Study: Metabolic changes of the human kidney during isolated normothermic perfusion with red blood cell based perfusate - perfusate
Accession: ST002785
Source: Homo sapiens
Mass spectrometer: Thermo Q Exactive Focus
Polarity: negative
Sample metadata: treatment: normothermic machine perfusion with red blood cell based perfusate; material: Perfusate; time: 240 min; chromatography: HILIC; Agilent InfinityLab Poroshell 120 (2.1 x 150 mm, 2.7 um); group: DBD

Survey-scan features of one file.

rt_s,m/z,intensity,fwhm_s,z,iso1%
663,114.934,3.6e4,31,-,-
663,122.033,3.4e4,4,-,-
664,272.924,3.4e4,12,-,-
664,229.002,3.0e4,37,-,-
664,444.970,1.2e5,6,-,-
665,123.027,5.5e4,80,-,-
665,291.219,4.4e4,2,-,-
665,156.030,3.8e4,5,-,-
665,677.038,7.0e4,6,-,-
665,119.070,4.3e4,2,-,-
665,476.083,3.3e4,7,-,-
666,115.040,1.9e5,34,-,-
666,387.081,6.6e4,6,-,-
666,118.942,4.7e4,8,-,-
666,678.037,5.3e4,8,-,-
666,140.986,4.4e4,7,-,-
666,338.016,4.1e4,8,-,-
666,122.032,3.8e4,5,-,-
666,75.009,3.3e4,9,-,-
666,98.956,2.3e5,10,-,-
666,205.071,7.8e4,31,-,-
666,115.004,7.1e4,12,-,-
666,143.071,6.6e4,156,-,-
666,178.963,5.4e4,9,-,-
666,119.069,5.3e4,3,-,-
666,358.143,4.3e4,10,-,-
666,679.035,3.8e4,7,-,-
666,118.023,3.2e4,11,-,-
667,329.187,5.4e4,4,-,-
667,335.035,4.5e4,7,-,-
667,448.979,3.9e4,6,-,-
667,411.019,8.2e4,6,-,-
667,393.662,6.6e4,8,2,42
667,136.991,4.7e4,69,-,-
667,299.565,4.3e4,7,-,-
667,393.043,4.2e4,12,-,-
667,97.959,4.2e4,9,-,-
667,649.193,3.9e4,11,-,-
667,157.021,2.0e5,7,2,15
667,687.139,1.9e5,10,-,-
667,334.027,8.9e4,10,-,-
667,159.066,8.9e4,13,-,-
667,487.128,8.0e4,6,-,-
667,187.072,4.6e4,14,-,-
667,265.148,3.7e4,10,-,-
668,88.040,1.8e5,2,-,-
668,201.025,1.2e5,12,-,-
668,343.066,9.3e4,10,-,-
668,165.014,2.7e5,11,-,-
668,165.009,1.1e5,11,-,-
668,163.954,4.2e4,10,-,-
668,168.006,4.0e4,11,-,-
668,646.256,7.0e4,9,-,-
668,504.994,5.5e4,11,-,-
668,688.142,5.3e4,10,-,-
668,151.040,4.1e4,52,-,-
668,434.073,3.2e4,12,-,-
668,411.033,3.2e4,11,-,-
668,96.986,3.1e4,3,-,-
669,273.073,1.1e5,12,-,-
669,721.066,1.0e5,9,-,-
669,643.089,1.0e5,6,1,40
669,349.098,7.6e4,51,-,-
669,337.019,6.9e4,11,-,-
669,316.052,6.1e4,6,-,-
669,332.027,6.1e4,11,-,-
669,583.173,5.8e4,9,-,-
669,600.138,4.3e4,7,-,-
669,369.060,4.2e4,8,-,-
669,203.104,3.9e4,13,-,-
669,486.060,3.5e4,6,-,-
669,487.062,3.5e4,15,-,-
669,671.161,3.1e4,7,-,-
669,161.045,2.3e5,12,-,-
669,321.040,1.1e5,6,-,-
669,315.057,7.2e4,8,-,-
669,377.024,5.1e4,7,-,-
669,212.005,4.0e4,12,-,-
669,308.552,3.4e4,3,-,-
669,247.093,1.5e5,13,-,-
669,164.510,1.1e5,12,-,-
669,244.001,5.2e4,7,-,-
669,122.032,5.0e4,2,-,-
669,113.024,3.0e4,109,-,-
670,494.049,1.1e5,8,2,35
670,125.900,3.0e4,9,-,-
670,307.554,2.7e5,11,-,-
670,331.025,2.1e5,11,-,-
670,617.117,1.2e5,12,-,-
670,91.031,1.1e5,15,-,-
670,472.573,9.2e4,8,1,23
670,311.019,6.8e4,7,-,-
670,165.515,4.0e4,11,-,-
670,321.542,3.7e4,7,-,-
670,77.298,3.7e4,10,-,-
670,294.091,7.4e4,12,-,-
670,290.947,7.1e4,3,-,-
670,328.866,6.0e4,3,-,-
670,169.976,5.4e4,11,-,-
670,98.967,5.2e4,39,-,-
670,157.025,4.9e4,6,-,-
670,340.021,4.0e4,8,-,-
671,159.114,5.1e4,14,-,-
671,233.078,4.8e4,9,-,-
671,660.069,8.0e4,8,-,-
671,352.015,6.2e4,11,-,-
671,249.098,3.0e4,23,-,-
671,425.017,9.1e4,11,-,-
671,308.054,7.5e4,11,-,-
671,119.069,5.3e4,18,-,-
671,88.012,4.8e4,26,-,-
671,144.030,3.4e4,34,-,-
672,166.509,4.9e4,11,-,-
672,328.875,3.8e4,6,-,-
672,473.074,3.5e4,9,-,-
673,618.112,4.7e4,13,-,-
673,140.986,3.8e4,2,-,-
673,421.042,2.5e5,16,1,14
673,217.003,1.4e5,22,-,-
673,366.985,4.1e4,10,-,-
674,130.948,1.4e5,17,-,-
674,150.059,3.0e4,7,-,-
675,92.975,4.9e4,15,-,-
675,131.035,1.6e5,11,-,-
675,423.038,7.9e4,14,-,-
675,638.095,3.6e4,12,-,-
676,186.986,4.8e4,10,-,-
676,146.054,3.4e4,12,-,-
676,160.061,7.2e4,13,-,-
676,370.061,3.6e4,20,-,-
677,156.005,1.1e5,211,-,-
677,386.039,6.0e4,9,-,-
677,96.986,3.8e4,3,-,-
677,91.031,7.7e4,5,-,-
677,111.000,5.5e4,214,-,-
677,646.184,2.9e4,13,-,-
678,310.054,4.6e4,9,-,-
678,187.025,4.2e4,17,-,-
678,420.027,4.4e4,8,-,-
678,580.162,3.6e4,7,-,-
679,416.095,1.1e5,12,2,40
679,175.036,6.2e4,12,-,-
679,184.994,4.3e4,37,-,-
679,461.980,1.9e5,11,1,17
679,140.917,9.7e4,14,-,-
680,418.031,1.4e5,10,1,15
680,271.998,5.1e4,21,-,-
680,270.003,1.2e5,28,-,-
680,555.154,7.4e4,23,-,-
680,122.907,6.2e4,16,-,-
680,228.876,4.9e4,22,-,-
680,288.203,3.7e4,11,-,-
680,96.986,3.3e4,2,-,-
680,125.900,3.1e4,4,-,-
681,171.006,6.1e4,13,-,-
682,463.978,1.7e5,12,-,-
682,159.078,6.9e4,9,-,-
682,76.970,4.4e4,32,-,-
682,226.072,4.4e4,11,-,-
682,615.174,4.0e4,20,-,-
682,126.056,5.8e4,12,-,-
682,96.986,3.3e4,5,-,-
683,155.065,6.6e4,24,-,-
683,173.072,4.8e4,40,-,-
683,125.024,3.0e4,27,-,-
683,790.243,8.4e4,10,-,-
683,271.065,6.0e4,10,-,-
683,245.015,4.9e4,28,-,-
683,549.166,3.7e4,12,-,-
683,122.032,3.1e4,5,-,-
683,585.164,2.9e4,10,-,-
683,861.267,6.4e4,8,1,37
683,221.066,4.3e4,23,-,-
684,645.187,5.0e4,14,-,-
684,140.986,4.8e4,12,-,-
684,232.979,4.3e4,22,-,-
684,364.055,3.6e4,23,-,-
684,163.025,2.7e5,28,-,-
684,167.983,7.4e4,32,-,-
684,566.157,6.7e4,6,-,-
684,247.990,4.6e4,9,-,-
684,271.000,3.4e4,15,-,-
684,791.246,3.2e4,11,-,-
684,525.143,3.1e4,9,-,-
684,539.138,3.1e4,7,-,-
684,110.985,8.3e4,15,-,-
685,190.035,9.8e4,11,-,-
685,142.979,5.6e4,17,-,-
686,287.081,2.9e5,47,-,-
686,331.114,4.2e4,9,-,-
686,119.001,4.6e4,18,-,-
686,125.900,3.0e4,7,-,-
686,96.976,1.0e5,30,-,-
686,202.035,1.0e5,17,-,-
686,551.090,3.7e4,11,-,-
687,100.985,6.8e4,22,-,-
687,210.992,5.6e4,17,-,-
687,159.078,5.5e4,5,-,-
687,303.083,5.9e4,10,-,-
687,189.004,4.6e4,20,-,-
